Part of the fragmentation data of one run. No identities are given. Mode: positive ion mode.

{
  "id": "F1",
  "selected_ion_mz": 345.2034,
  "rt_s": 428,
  "mz": [121.0458, 131.0434, 141.0543, 153.1703, 171.0753, 194.0126, 201.1265, 205.0805, 220.0869, 228.1494, 263.0815, 264.0994, 267.1128, 267.2201, 275.1913, 276.8314, 281.1464, 287.1282, 301.6923, 304.1316, 305.2496, 317.0843, 324.0222, 328.2022, 336.1572, 343.0600, 343.2223, 345.2032],
  "intensity": [30, 27, 23, 28, 26, 27, 24, 26, 31, 26, 27, 27, 28, 26, 29, 25, 32, 32, 24, 28, 24, 27, 32, 28, 26, 25, 216, 999]
}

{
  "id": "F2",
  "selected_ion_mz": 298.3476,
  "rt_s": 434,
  "mz": [107.0844, 132.9939, 143.0373, 171.0882, 179.1365, 191.0850, 202.0193, 207.0718, 213.1678, 225.2306, 227.0083, 235.2504, 237.1714, 237.2297, 239.0387, 251.2062, 254.8692, 255.1690, 257.2463, 258.2644, 265.1774, 266.2253, 279.2339, 296.1896, 296.2958, 296.3318, 296.3643, 298.3452],
  "intensity": [109, 87, 111, 83, 96, 90, 105, 141, 224, 98, 81, 92, 92, 128, 92, 90, 85, 120, 100, 92, 87, 83, 87, 107, 115, 278, 111, 999]
}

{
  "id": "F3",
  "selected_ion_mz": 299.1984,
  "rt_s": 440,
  "mz": [97.9696, 113.0942, 119.0702, 128.0915, 133.0837, 146.0357, 147.1128, 148.0848, 184.1393, 193.1073, 200.0809, 223.1300, 224.1986, 228.1015, 235.2020, 247.0880, 251.2097, 258.2792, 264.2064, 266.1250, 273.8329, 280.1530, 280.2663, 282.2758, 283.2196, 284.7591, 288.0465, 299.1978],
  "intensity": [94, 80, 87, 102, 72, 74, 79, 67, 84, 67, 82, 65, 62, 110, 75, 67, 63, 77, 65, 90, 74, 85, 79, 65, 87, 68, 85, 999]
}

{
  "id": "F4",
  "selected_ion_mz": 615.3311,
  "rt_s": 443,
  "mz": [117.0678, 133.0703, 145.0652, 151.1064, 173.0618, 175.0732, 185.1341, 190.1313, 200.0438, 239.1431, 243.0544, 244.0651, 245.0642, 269.1558, 274.1837, 285.2355, 286.0832, 295.1617, 331.1843, 342.1440, 343.1601, 373.0769, 429.2342, 434.2382, 459.2535, 573.3561, 613.3351, 615.3256],
  "intensity": [54, 69, 59, 59, 54, 54, 57, 54, 57, 54, 71, 58, 59, 55, 68, 69, 70, 65, 123, 131, 137, 54, 59, 69, 54, 55, 151, 999]
}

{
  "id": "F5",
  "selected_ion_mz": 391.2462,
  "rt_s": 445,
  "mz": [135.1118, 145.0655, 149.0284, 167.0640, 195.1240, 207.0720, 209.1508, 219.0371, 221.1719, 239.0697, 262.1772, 272.1654, 283.2528, 293.1900, 294.9990, 303.1772, 310.1479, 347.8134, 371.2039, 373.2353, 374.3011, 375.3068, 389.0765, 389.1582, 389.1924, 389.2686, 391.2448],
  "intensity": [28, 28, 30, 28, 27, 28, 26, 37, 27, 26, 23, 35, 36, 34, 35, 26, 32, 31, 32, 35, 28, 25, 32, 35, 28, 18, 999]
}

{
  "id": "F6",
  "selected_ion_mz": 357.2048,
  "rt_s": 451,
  "mz": [95.0853, 125.0595, 127.0730, 137.0597, 163.0876, 173.0999, 177.1257, 188.1034, 189.1722, 200.0159, 201.1632, 205.1004, 242.8419, 243.0993, 249.1820, 268.2981, 277.1746, 279.1926, 283.1322, 286.1172, 297.2594, 297.9942, 315.1560, 355.1754, 355.2133, 355.2437, 355.2812, 357.2018],
  "intensity": [48, 55, 47, 47, 54, 45, 51, 41, 62, 54, 41, 41, 44, 44, 54, 43, 42, 46, 59, 56, 41, 50, 41, 54, 47, 78, 478, 999]
}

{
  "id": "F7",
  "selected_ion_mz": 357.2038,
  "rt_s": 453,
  "mz": [105.0654, 117.0760, 119.0809, 134.9776, 137.0714, 169.1231, 172.8814, 193.1208, 196.9902, 205.1010, 215.0813, 220.0868, 220.9373, 229.1545, 235.1467, 273.1808, 277.2884, 286.1104, 290.8295, 295.2177, 304.1794, 314.2021, 332.3037, 337.2511, 339.7317, 355.2449, 355.2788, 357.2016],
  "intensity": [43, 44, 56, 72, 42, 73, 51, 49, 48, 54, 44, 55, 64, 53, 60, 53, 54, 43, 43, 51, 47, 50, 50, 58, 48, 131, 479, 999]
}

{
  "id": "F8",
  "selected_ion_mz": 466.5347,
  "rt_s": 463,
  "mz": [113.0982, 128.9532, 134.9127, 137.0899, 149.0890, 157.1017, 167.0632, 168.0532, 179.0991, 188.9832, 191.1097, 202.1636, 207.1118, 214.1685, 214.2530, 221.0178, 223.1058, 226.0347, 259.1319, 265.1643, 282.0646, 330.1555, 405.7835, 424.2636, 463.2847, 463.7705, 464.2854, 466.5323],
  "intensity": [96, 108, 86, 94, 82, 88, 98, 86, 90, 80, 80, 90, 148, 86, 80, 122, 82, 92, 92, 92, 132, 96, 96, 90, 160, 116, 104, 999]
}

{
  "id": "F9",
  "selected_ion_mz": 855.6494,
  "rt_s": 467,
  "mz": [87.1087, 159.1116, 161.1314, 201.8527, 217.1237, 237.1319, 273.2238, 313.0992, 341.2943, 351.1585, 360.1215, 363.1418, 364.3071, 395.3003, 410.6781, 438.2756, 439.3178, 439.8218, 440.3210, 457.3325, 458.3317, 516.2772, 545.2446, 599.3325, 647.4882, 648.7946, 684.3558, 853.5873],
  "intensity": [66, 70, 82, 67, 74, 66, 67, 79, 84, 70, 74, 73, 73, 67, 86, 73, 999, 224, 366, 66, 66, 66, 67, 74, 109, 73, 68, 68]
}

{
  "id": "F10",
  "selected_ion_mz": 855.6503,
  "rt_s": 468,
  "mz": [146.1270, 151.0984, 205.0863, 297.2390, 313.2789, 330.1741, 341.2893, 383.3322, 388.7508, 399.3219, 436.2114, 437.2954, 437.8466, 439.3171, 439.8194, 440.2124, 440.3202, 440.8213, 441.3220, 442.8888, 457.3235, 458.3355, 459.8219, 480.3398, 647.4780, 647.9874, 648.4803, 826.9052],
  "intensity": [32, 24, 27, 31, 30, 25, 28, 38, 30, 62, 27, 32, 26, 999, 144, 25, 272, 26, 125, 25, 73, 33, 30, 39, 40, 51, 50, 28]
}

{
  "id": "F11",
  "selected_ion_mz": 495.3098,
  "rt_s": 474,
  "mz": [131.0820, 145.0977, 148.0846, 163.0749, 173.0777, 187.1219, 189.0846, 191.1070, 207.1017, 220.9321, 243.1241, 259.1513, 274.1851, 277.1327, 285.2325, 287.1921, 289.1687, 296.0972, 315.1803, 325.3167, 393.2173, 403.7216, 413.2993, 467.2732, 478.0258, 492.2951, 493.3025, 495.3059],
  "intensity": [35, 28, 36, 28, 34, 33, 37, 27, 35, 29, 33, 31, 30, 35, 31, 34, 34, 30, 28, 27, 33, 31, 63, 42, 35, 28, 39, 999]
}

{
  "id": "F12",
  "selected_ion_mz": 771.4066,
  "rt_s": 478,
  "mz": [175.0760, 176.9879, 187.0391, 222.0677, 226.9471, 242.0050, 243.0147, 275.0413, 352.0389, 362.9253, 363.1035, 393.0652, 424.0844, 429.1043, 443.1081, 479.0996, 485.1320, 488.1154, 507.2313, 511.1487, 529.1488, 542.8022, 544.2221, 560.2833, 633.3837, 767.4766, 769.4628, 771.3987],
  "intensity": [69, 61, 81, 112, 78, 91, 78, 72, 62, 99, 62, 78, 176, 69, 92, 65, 78, 70, 62, 66, 95, 65, 74, 68, 87, 65, 86, 999]
}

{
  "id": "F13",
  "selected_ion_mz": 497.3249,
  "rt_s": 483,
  "mz": [108.0900, 133.1052, 145.1008, 147.1205, 158.9759, 169.0991, 171.1169, 181.0918, 197.0908, 199.1498, 227.1494, 227.9660, 265.1580, 367.2608, 397.3048, 398.3040, 413.2997, 417.2745, 419.2877, 437.3002, 438.3073, 463.7736, 479.3134, 483.3364, 494.5642, 495.2819, 495.5687, 497.3215],
  "intensity": [102, 205, 142, 130, 119, 134, 125, 107, 105, 107, 107, 136, 107, 102, 280, 167, 211, 109, 115, 539, 357, 150, 150, 123, 999, 222, 361, 602]
}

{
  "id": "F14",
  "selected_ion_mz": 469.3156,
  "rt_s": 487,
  "mz": [149.0561, 171.1117, 177.0833, 219.0754, 242.2781, 243.1429, 244.0686, 262.9234, 283.1657, 289.0910, 305.9002, 307.1617, 309.2302, 313.2260, 324.0581, 341.0465, 354.1672, 368.2036, 371.0697, 383.2450, 410.2506, 421.1133, 422.8428, 443.0719, 466.5330, 467.2786, 467.5370, 469.3123],
  "intensity": [14, 15, 17, 16, 18, 16, 16, 18, 15, 18, 16, 14, 14, 15, 17, 18, 17, 14, 19, 15, 15, 15, 14, 15, 174, 18, 241, 999]
}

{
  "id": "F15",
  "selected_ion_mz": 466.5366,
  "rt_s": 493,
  "mz": [121.0588, 135.0052, 155.0850, 159.1177, 165.0224, 206.9572, 212.0214, 231.0836, 233.1851, 242.9037, 309.1668, 323.3164, 360.8540, 390.0856, 395.2996, 401.2138, 409.3032, 414.7208, 423.6734, 448.3169, 463.1476, 463.3059, 463.7785, 466.5323],
  "intensity": [60, 77, 54, 60, 61, 51, 58, 61, 58, 64, 64, 56, 80, 71, 64, 53, 64, 74, 51, 36, 66, 50, 91, 999]
}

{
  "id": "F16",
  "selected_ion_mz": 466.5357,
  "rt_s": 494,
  "mz": [105.0654, 149.0866, 171.0804, 173.1327, 181.0248, 187.1437, 253.1564, 263.1653, 270.1431, 273.1775, 294.7494, 297.0878, 308.8626, 325.1193, 329.1439, 340.1978, 367.2379, 367.2951, 426.3244, 447.3805, 452.2349, 463.2801, 463.7762, 464.2906, 464.4500, 464.4896, 464.7684, 466.5324],
  "intensity": [30, 29, 29, 33, 32, 40, 30, 30, 31, 37, 30, 33, 39, 31, 30, 31, 30, 31, 40, 30, 34, 34, 79, 40, 33, 40, 35, 999]
}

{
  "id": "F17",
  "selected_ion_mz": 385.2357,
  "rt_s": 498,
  "mz": [95.0484, 109.1000, 145.1062, 147.0644, 147.1199, 161.1288, 175.1024, 185.2265, 205.0121, 217.1764, 219.2639, 259.1193, 266.1215, 277.1825, 283.3164, 299.1935, 300.1903, 309.2336, 321.2408, 326.2096, 347.1196, 367.2341, 382.3631, 382.3999, 383.2105, 383.2697, 383.3680, 385.2335],
  "intensity": [62, 50, 46, 45, 56, 45, 51, 40, 57, 52, 49, 48, 50, 55, 48, 46, 45, 47, 51, 43, 42, 41, 60, 92, 41, 45, 89, 999]
}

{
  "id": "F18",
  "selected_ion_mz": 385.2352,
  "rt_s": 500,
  "mz": [109.0960, 158.9586, 162.1311, 211.1361, 259.2415, 272.1855, 299.1984, 300.1770, 315.1526, 317.1273, 325.2145, 326.2202, 330.3354, 338.1677, 342.8172, 343.1399, 345.1761, 363.2067, 368.3531, 371.2323, 378.6926, 382.3245, 382.3627, 383.2000, 383.2621, 383.3763, 385.2340],
  "intensity": [67, 52, 52, 76, 85, 69, 55, 60, 56, 66, 40, 60, 44, 52, 69, 69, 57, 65, 66, 70, 67, 62, 264, 49, 106, 57, 999]
}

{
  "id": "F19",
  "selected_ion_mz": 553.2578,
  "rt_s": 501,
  "mz": [131.0822, 147.0790, 155.0259, 197.0854, 226.9157, 239.0914, 241.1949, 283.0655, 298.8791, 299.1673, 299.1948, 312.1528, 315.2867, 347.8842, 395.0710, 419.1751, 421.3098, 449.2227, 491.2983, 500.8379, 517.1869, 517.7483, 527.3389, 532.8333, 538.7671, 550.6280, 551.3564, 553.2554],
  "intensity": [55, 49, 60, 66, 62, 49, 53, 59, 52, 55, 76, 53, 54, 72, 52, 59, 55, 53, 73, 54, 51, 67, 59, 56, 65, 52, 290, 999]
}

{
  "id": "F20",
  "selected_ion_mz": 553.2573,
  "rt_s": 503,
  "mz": [129.9680, 193.0851, 194.8953, 210.1105, 226.9637, 240.8889, 253.2200, 272.1393, 342.6549, 374.2359, 383.3115, 393.2533, 397.3230, 406.9358, 413.2192, 419.1758, 422.3030, 463.1656, 481.3029, 531.2787, 531.9474, 536.9852, 538.4298, 551.0369, 551.2379, 551.3519, 551.4201, 553.2567],
  "intensity": [61, 70, 61, 78, 72, 85, 66, 90, 76, 60, 61, 64, 78, 64, 58, 72, 61, 72, 96, 63, 63, 61, 73, 73, 61, 380, 81, 999]
}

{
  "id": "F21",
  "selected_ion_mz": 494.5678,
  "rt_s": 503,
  "mz": [129.9226, 133.0860, 177.1285, 217.0710, 230.0837, 235.1256, 236.1308, 243.2858, 270.3070, 288.9136, 298.3382, 307.2351, 327.1253, 354.0926, 359.0573, 362.9258, 386.8305, 417.2058, 429.1940, 431.0557, 444.4894, 446.1358, 451.2963, 476.7914, 491.2930, 492.2560, 492.2957, 494.5647],
  "intensity": [63, 70, 89, 88, 95, 79, 65, 72, 68, 63, 63, 88, 75, 72, 65, 123, 75, 81, 109, 82, 79, 72, 68, 79, 84, 65, 177, 999]
}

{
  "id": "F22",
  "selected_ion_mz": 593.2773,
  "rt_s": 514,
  "mz": [182.0360, 269.0747, 271.0929, 283.0888, 287.1654, 291.1353, 297.2356, 301.0601, 336.1830, 447.2168, 461.2207, 468.7593, 487.2487, 492.2585, 493.2323, 505.2395, 515.4229, 525.2762, 533.2521, 534.2624, 541.3432, 561.2690, 564.2388, 590.4144, 590.7005, 591.3026, 591.4043, 593.2736],
  "intensity": [70, 82, 69, 69, 67, 74, 77, 70, 75, 69, 127, 70, 74, 87, 84, 79, 77, 84, 176, 144, 84, 89, 70, 121, 74, 85, 79, 999]
}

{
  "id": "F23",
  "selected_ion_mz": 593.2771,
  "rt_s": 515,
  "mz": [210.1133, 211.1098, 226.9482, 233.0761, 252.8780, 392.9335, 424.4931, 447.2132, 448.2242, 460.2210, 461.2291, 462.2373, 463.2415, 477.2319, 492.2565, 493.2632, 505.2219, 525.2872, 533.2543, 534.2557, 541.6627, 549.2068, 565.2844, 578.2622, 581.3004, 590.3949, 591.4201, 593.2756],
  "intensity": [17, 14, 15, 14, 19, 14, 15, 19, 16, 23, 26, 23, 15, 18, 37, 22, 47, 15, 190, 92, 16, 16, 24, 32, 16, 18, 18, 999]
}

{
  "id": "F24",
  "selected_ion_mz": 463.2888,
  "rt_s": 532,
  "mz": [101.0569, 139.0030, 177.0517, 229.0915, 238.1966, 242.2712, 261.1577, 275.1882, 327.9357, 330.2537, 337.1690, 369.0675, 389.7248, 393.2029, 398.3533, 415.3095, 423.2237, 449.2268, 461.2572],
  "intensity": [792, 689, 672, 758, 637, 723, 878, 999, 620, 637, 637, 620, 775, 500, 723, 741, 620, 654, 689]
}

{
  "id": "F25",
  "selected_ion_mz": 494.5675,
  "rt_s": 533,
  "mz": [139.0336, 176.0732, 195.0649, 197.9722, 217.2030, 226.9505, 227.9302, 251.1214, 285.2765, 288.9326, 291.8864, 357.9456, 358.2507, 430.2833, 433.1699, 434.2102, 436.2942, 453.2391, 455.1309, 458.3722, 463.2899, 476.2092, 487.7665, 491.2915, 492.3445, 492.5539, 492.8084, 494.5656],
  "intensity": [22, 24, 26, 25, 36, 66, 33, 25, 32, 33, 22, 24, 35, 30, 27, 31, 24, 25, 28, 35, 24, 28, 26, 39, 25, 58, 31, 999]
}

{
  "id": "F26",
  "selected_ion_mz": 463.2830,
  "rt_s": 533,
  "mz": [151.0764, 156.0709, 209.1308, 242.2816, 255.2797, 270.3136, 334.2990, 373.1125, 379.1922, 401.2944, 417.8810, 445.3249, 448.1560, 461.2225, 461.2866, 461.7233],
  "intensity": [540, 661, 715, 999, 486, 580, 648, 729, 607, 500, 594, 756, 621, 445, 675, 783]
}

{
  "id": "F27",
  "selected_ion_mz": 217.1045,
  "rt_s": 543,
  "mz": [135.1164, 145.0895, 156.8849, 217.1033],
  "intensity": [50, 55, 55, 999]
}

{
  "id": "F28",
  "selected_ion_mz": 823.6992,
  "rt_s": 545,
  "mz": [167.0717, 205.0634, 226.9558, 228.9558, 230.0081, 265.9545, 266.9761, 378.0958, 394.1454, 395.1576, 405.9042, 413.2593, 423.3405, 424.3471, 424.4075, 425.3646, 430.9189, 459.2158, 470.1605, 478.2393, 492.1805, 498.1017, 499.9069, 646.1001, 737.3046, 753.8035, 756.4725, 805.5646],
  "intensity": [82, 70, 88, 67, 89, 74, 89, 74, 74, 77, 77, 74, 999, 383, 122, 77, 70, 69, 93, 79, 74, 76, 91, 77, 69, 69, 69, 77]
}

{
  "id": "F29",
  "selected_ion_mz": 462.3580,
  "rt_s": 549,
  "mz": [97.0986, 125.1307, 140.0679, 143.0896, 149.0938, 151.0688, 158.9585, 165.0888, 167.0664, 168.0627, 169.0701, 177.0874, 205.0290, 337.1794, 385.2281, 427.3603, 445.3738, 446.3697, 447.3128, 460.2822],
  "intensity": [742, 500, 799, 585, 571, 685, 571, 771, 557, 999, 657, 657, 642, 571, 585, 500, 571, 400, 828, 571]
}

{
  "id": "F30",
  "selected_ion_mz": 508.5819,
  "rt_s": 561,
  "mz": [142.0538, 199.0968, 226.8918, 226.9513, 265.9564, 270.3177, 284.1382, 305.9842, 306.1234, 306.8964, 308.0208, 308.8842, 333.7063, 362.6682, 385.2469, 439.1461, 440.8925, 450.8062, 464.5376, 473.3039, 483.2847, 485.3478, 505.2530, 505.3136, 505.8123, 506.3407, 506.5827, 508.5793],
  "intensity": [63, 65, 45, 109, 50, 56, 65, 58, 46, 88, 86, 56, 77, 67, 49, 49, 58, 47, 51, 54, 49, 45, 56, 49, 50, 51, 49, 999]
}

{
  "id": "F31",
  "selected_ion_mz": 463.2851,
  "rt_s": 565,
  "mz": [55.9192, 170.0252, 177.1284, 214.2562, 226.9516, 242.2917, 243.2826, 289.8530, 368.3183, 385.2324, 385.2856, 393.2057, 421.2482, 446.4131, 447.2208, 453.7771, 460.2871, 461.3040, 461.3553],
  "intensity": [609, 592, 643, 677, 745, 795, 626, 592, 829, 592, 694, 694, 626, 592, 592, 711, 643, 999, 745]
}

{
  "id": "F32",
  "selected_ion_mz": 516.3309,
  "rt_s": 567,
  "mz": [129.8366, 162.0146, 206.0409, 219.0490, 239.2364, 242.9355, 243.9423, 248.0560, 265.1684, 274.0644, 275.0708, 287.0344, 310.9205, 311.9352, 317.2090, 325.2206, 368.1166, 368.1586, 405.8570, 443.3033, 456.2319, 485.3043, 485.7955, 503.2868, 513.3031, 513.7307, 514.3687, 516.3280],
  "intensity": [79, 58, 146, 162, 80, 64, 55, 84, 55, 241, 55, 62, 57, 129, 54, 62, 63, 58, 55, 59, 55, 58, 58, 62, 85, 60, 53, 999]
}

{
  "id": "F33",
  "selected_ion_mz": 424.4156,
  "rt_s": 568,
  "mz": [105.0656, 154.1230, 157.1022, 159.0792, 188.1066, 218.9167, 221.9219, 237.0617, 239.1501, 239.9141, 259.0686, 271.2014, 289.9247, 295.2081, 308.3407, 308.3739, 322.3412, 324.3206, 352.3872, 358.2210, 358.3415, 383.2107, 392.3898, 421.2433, 422.2355, 422.3959, 422.4712, 424.4147],
  "intensity": [61, 62, 43, 44, 56, 47, 63, 45, 52, 48, 46, 45, 44, 44, 47, 66, 51, 45, 45, 56, 51, 47, 58, 66, 87, 52, 48, 999]
}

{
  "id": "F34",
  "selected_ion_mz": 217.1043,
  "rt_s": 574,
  "mz": [102.0157, 126.9679, 143.9628, 155.1228, 158.9593, 176.9646, 177.1315, 197.1333, 214.1431, 215.1249, 217.1055],
  "intensity": [89, 56, 73, 79, 70, 56, 79, 76, 55, 172, 999]
}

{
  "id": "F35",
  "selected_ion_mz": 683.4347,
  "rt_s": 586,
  "mz": [158.9613, 185.0699, 196.0644, 199.0942, 209.0390, 226.9479, 259.9408, 306.8944, 329.2538, 363.1388, 398.2348, 415.2129, 425.2209, 427.2549, 459.1914, 478.8500, 499.0496, 504.6721, 545.7292, 547.0272, 613.3471, 633.4808, 674.9086, 678.5692, 680.4577, 681.4238, 683.4366],
  "intensity": [172, 172, 108, 94, 88, 74, 78, 88, 102, 102, 78, 90, 94, 94, 82, 106, 88, 96, 82, 168, 65, 96, 106, 76, 82, 86, 999]
}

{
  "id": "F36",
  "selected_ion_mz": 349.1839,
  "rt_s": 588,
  "mz": [71.9163, 217.0974, 235.2081, 251.1498, 309.2130, 323.2384, 346.8568, 347.1280, 349.1798],
  "intensity": [67, 65, 69, 57, 82, 75, 62, 62, 999]
}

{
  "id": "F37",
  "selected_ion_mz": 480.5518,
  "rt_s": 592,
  "mz": [158.9586, 187.9181, 197.8631, 204.1072, 220.2142, 226.9458, 242.2812, 282.3194, 289.1591, 333.2120, 339.1053, 343.2559, 437.0561, 441.2770, 441.3301, 443.2527, 461.0352, 464.5204, 477.3158, 478.3880, 478.5578, 480.5504],
  "intensity": [49, 37, 47, 63, 34, 69, 36, 44, 43, 45, 40, 44, 35, 34, 39, 45, 37, 37, 51, 36, 44, 999]
}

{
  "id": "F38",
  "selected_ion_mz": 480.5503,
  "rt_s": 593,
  "mz": [164.0704, 165.0892, 197.9778, 209.0336, 221.1100, 226.2491, 226.9550, 228.2640, 245.8881, 258.3097, 265.2200, 269.2414, 283.1727, 284.3328, 289.1962, 313.1523, 325.2418, 341.2785, 346.3306, 381.2608, 428.9468, 437.2307, 441.2953, 441.3282, 442.3354, 477.3059, 478.9158, 480.5496],
  "intensity": [22, 20, 29, 23, 21, 17, 27, 50, 25, 21, 27, 25, 42, 28, 26, 22, 29, 24, 61, 22, 20, 24, 27, 36, 18, 21, 20, 999]
}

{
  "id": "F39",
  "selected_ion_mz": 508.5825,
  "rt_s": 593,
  "mz": [139.0735, 166.0906, 184.8909, 200.9659, 205.0836, 254.2806, 256.2984, 264.9251, 265.9607, 268.3049, 270.3057, 301.1570, 304.9684, 318.7881, 371.1621, 382.1941, 399.1165, 421.2281, 423.1297, 441.2983, 460.2961, 470.3467, 492.5521, 499.3425, 506.1684, 506.3339, 506.5556, 508.5829],
  "intensity": [34, 40, 32, 33, 41, 36, 35, 30, 40, 36, 67, 31, 38, 41, 43, 35, 30, 33, 33, 33, 33, 32, 53, 35, 37, 32, 32, 999]
}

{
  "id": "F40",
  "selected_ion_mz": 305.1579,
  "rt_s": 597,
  "mz": [101.0590, 145.0944, 158.9686, 165.0509, 199.0013, 225.1295, 238.9007, 303.1075, 303.1434, 305.1557],
  "intensity": [103, 75, 126, 67, 70, 81, 77, 107, 88, 999]
}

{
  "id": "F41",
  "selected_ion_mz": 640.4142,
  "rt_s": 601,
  "mz": [127.1113, 159.1141, 219.0932, 226.9577, 230.0837, 238.0523, 238.1567, 271.1585, 272.9608, 283.2614, 286.2354, 296.8618, 299.1672, 311.2882, 370.2806, 372.9510, 447.9032, 463.7483, 515.7936, 531.2905, 553.2994, 569.3089, 572.8000, 608.3759, 619.4022, 638.3682, 638.4991, 640.4109],
  "intensity": [123, 126, 116, 152, 139, 152, 184, 149, 120, 252, 129, 129, 139, 175, 168, 123, 145, 133, 120, 123, 129, 126, 184, 165, 133, 136, 126, 999]
}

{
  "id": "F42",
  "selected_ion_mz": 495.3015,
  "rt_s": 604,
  "mz": [158.9606, 226.9502, 233.0824, 237.1413, 243.1122, 288.1852, 288.9127, 291.8798, 294.9364, 307.1377, 325.7914, 359.8840, 362.1909, 362.9255, 413.2842, 414.2790, 446.3884, 452.4854, 453.7989, 458.1296, 460.3005, 461.3003, 463.2798, 475.3212, 477.5352, 492.5467, 492.7952, 495.2995],
  "intensity": [19, 65, 7, 8, 8, 8, 11, 7, 10, 7, 9, 7, 6, 15, 7, 6, 9, 7, 9, 6, 7, 6, 6, 13, 6, 13, 7, 999]
}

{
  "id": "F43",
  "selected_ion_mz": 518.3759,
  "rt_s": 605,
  "mz": [184.8942, 199.1109, 226.9480, 230.1080, 249.0623, 251.0742, 266.1187, 305.1289, 306.1340, 341.9407, 360.9271, 361.1920, 362.1990, 413.2697, 416.5072, 417.2504, 419.2861, 451.3779, 452.3846, 473.3175, 474.2570, 474.3166, 475.3109, 479.3331, 480.5583, 485.2825, 485.3122, 504.3140],
  "intensity": [66, 63, 65, 62, 178, 62, 65, 219, 122, 85, 88, 505, 130, 74, 56, 68, 71, 121, 57, 999, 56, 378, 116, 75, 56, 72, 63, 56]
}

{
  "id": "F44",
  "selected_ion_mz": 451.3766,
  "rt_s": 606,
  "mz": [244.9273, 298.2999, 317.1833, 367.2034, 378.8074, 412.1228, 413.2650, 413.3237, 414.2733, 419.2547, 436.3730, 449.2027, 451.3729],
  "intensity": [70, 63, 70, 83, 61, 73, 344, 60, 70, 153, 61, 58, 999]
}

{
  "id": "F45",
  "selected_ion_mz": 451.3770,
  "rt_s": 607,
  "mz": [227.9478, 241.8532, 319.2459, 320.3208, 323.0910, 337.1647, 344.1590, 384.9061, 393.2148, 413.2582, 413.3721, 414.2634, 436.4435, 448.7831, 449.2021, 449.2386, 449.2825, 449.7618, 451.3737],
  "intensity": [14, 14, 17, 15, 14, 21, 22, 14, 28, 58, 20, 13, 13, 20, 30, 13, 13, 17, 999]
}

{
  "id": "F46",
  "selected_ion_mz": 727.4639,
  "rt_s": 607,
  "mz": [228.9465, 234.9299, 248.1993, 252.1311, 252.8997, 256.9609, 258.1044, 270.9810, 303.1525, 320.8731, 373.1924, 388.8650, 418.3604, 440.9498, 455.2701, 456.8512, 472.9044, 521.8674, 524.8270, 551.7649, 589.8484, 592.7958, 639.3984, 661.4476, 661.8008, 668.4532, 679.5054, 727.4607],
  "intensity": [102, 98, 87, 83, 120, 77, 87, 96, 83, 100, 87, 93, 83, 75, 89, 100, 100, 75, 87, 83, 81, 118, 96, 96, 87, 100, 96, 999]
}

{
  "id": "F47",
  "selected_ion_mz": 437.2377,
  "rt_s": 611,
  "mz": [153.0645, 173.1669, 184.9017, 191.1760, 252.8759, 259.2124, 265.9647, 300.9980, 310.3443, 320.8583, 332.1190, 336.8767, 347.7839, 356.3019, 371.1576, 392.3696, 393.2966, 407.2128, 409.0337, 411.8447, 434.1645, 434.2765, 435.3458, 437.2363],
  "intensity": [52, 49, 67, 62, 110, 69, 45, 69, 65, 87, 65, 51, 49, 54, 85, 60, 51, 56, 52, 60, 58, 51, 54, 999]
}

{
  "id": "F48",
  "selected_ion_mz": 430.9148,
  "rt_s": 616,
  "mz": [123.1199, 127.1092, 149.0311, 158.9629, 216.9276, 226.9510, 227.9579, 228.9593, 247.1321, 252.8721, 294.9448, 296.2589, 302.8521, 320.8580, 344.1786, 352.7386, 361.2750, 362.1608, 365.0793, 365.1859, 391.3655, 415.2579, 416.2798, 428.2344, 428.2853, 429.1647, 429.2587, 429.3145],
  "intensity": [80, 80, 80, 225, 72, 999, 87, 137, 72, 65, 84, 65, 72, 77, 62, 65, 100, 85, 62, 82, 62, 77, 74, 84, 117, 142, 124, 331]
}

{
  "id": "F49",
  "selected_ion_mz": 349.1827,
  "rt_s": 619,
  "mz": [142.1199, 279.8862, 311.1263, 329.1799, 347.1317, 347.1735, 347.2270, 347.2974, 349.1802],
  "intensity": [83, 64, 74, 97, 87, 64, 71, 69, 999]
}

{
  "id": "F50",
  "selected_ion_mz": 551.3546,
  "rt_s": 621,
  "mz": [152.1376, 156.1331, 171.0598, 194.1181, 199.0939, 209.0387, 215.0874, 224.0020, 226.9392, 365.1892, 407.2410, 414.9446, 416.8686, 439.8231, 442.1260, 453.1798, 467.3816, 481.2593, 481.3001, 508.2143, 511.2924, 535.4592, 539.5944, 548.3601, 548.8573, 549.6176, 551.3542],
  "intensity": [90, 67, 79, 93, 86, 74, 62, 77, 60, 69, 65, 63, 81, 69, 76, 63, 72, 195, 77, 67, 72, 55, 81, 67, 88, 63, 999]
}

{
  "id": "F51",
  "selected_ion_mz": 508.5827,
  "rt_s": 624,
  "mz": [108.0795, 133.0812, 185.8825, 226.9444, 232.0864, 236.9968, 240.9010, 248.1181, 258.2805, 271.3221, 284.3357, 294.9339, 298.9191, 302.9657, 304.9331, 306.8904, 369.1933, 404.1337, 424.9612, 437.2376, 441.2094, 441.7614, 464.3824, 469.7962, 476.6518, 505.3550, 506.5656, 508.5793],
  "intensity": [16, 16, 15, 22, 19, 16, 18, 17, 17, 19, 33, 16, 16, 16, 15, 22, 16, 18, 18, 29, 16, 15, 16, 16, 22, 17, 28, 999]
}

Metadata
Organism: Cyanobacteria
Mass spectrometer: maXis
Preparation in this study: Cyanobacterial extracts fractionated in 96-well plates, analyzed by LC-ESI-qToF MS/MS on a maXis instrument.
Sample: method: LC-ESI-qToF MS/MS, maXis
Project: Cyanobacteria
